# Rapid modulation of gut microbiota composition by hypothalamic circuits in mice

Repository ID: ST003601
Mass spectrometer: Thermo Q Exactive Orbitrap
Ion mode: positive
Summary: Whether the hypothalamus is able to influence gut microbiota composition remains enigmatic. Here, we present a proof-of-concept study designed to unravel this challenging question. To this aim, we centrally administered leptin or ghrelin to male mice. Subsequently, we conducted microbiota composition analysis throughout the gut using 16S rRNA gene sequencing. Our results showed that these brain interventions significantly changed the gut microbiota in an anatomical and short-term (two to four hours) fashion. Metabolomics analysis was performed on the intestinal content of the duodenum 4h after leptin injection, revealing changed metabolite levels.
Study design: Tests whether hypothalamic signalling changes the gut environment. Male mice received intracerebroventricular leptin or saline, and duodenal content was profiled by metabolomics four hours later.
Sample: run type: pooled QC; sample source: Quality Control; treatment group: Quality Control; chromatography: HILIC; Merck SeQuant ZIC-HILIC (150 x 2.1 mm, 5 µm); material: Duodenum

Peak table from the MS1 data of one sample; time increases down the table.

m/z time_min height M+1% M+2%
84.0807 27.46 8.3e5 - -
114.0618 27.46 4.0e4 - -
90.0549 27.57 7.9e5 - -
146.9802 27.57 7.7e5 - -
164.9672 27.57 4.5e4 - -
106.0394 27.57 3.0e4 - -
334.8213 27.57 2.7e4 - -
167.0815 27.57 2.3e4 - -
65.0262 27.57 2.3e4 - -
84.0574 27.62 7.3e5 - -
94.0525 27.62 5.5e5 - -
67.0418 27.62 4.5e5 - -
123.0552 27.62 3.6e5 - -
224.0115 27.62 2.3e5 - -
247.8467 27.62 5.2e4 - -
204.0865 27.62 2.3e4 - -
134.0712 27.62 2.2e4 - -
116.0705 27.68 8.0e5 - -
130.1589 27.68 7.6e5 - -
79.0291 27.68 6.4e5 - -
60.0446 27.68 4.6e5 - -
83.0804 27.68 2.2e5 - -
357.3550 27.68 4.9e4 - -
171.9928 27.68 3.3e4 - -
180.0217 27.68 3.2e4 - -
212.9857 27.68 2.5e4 - -
134.0447 27.68 2.5e4 - -
282.1191 27.68 2.1e4 - -
90.0549 27.73 8.1e5 - -
108.0681 27.73 6.1e5 - -
199.9752 27.73 4.0e5 - -
141.1133 27.73 3.2e5 - -
66.0340 27.73 2.4e5 - -
61.0399 27.73 2.0e5 - -
72.0808 27.73 1.8e5 - -
101.0790 27.73 1.7e5 - -
60.0810 27.73 1.6e5 - -
198.9783 27.73 2.9e4 - -
213.9487 27.73 2.4e4 - -
166.0723 27.73 2.1e4 - -
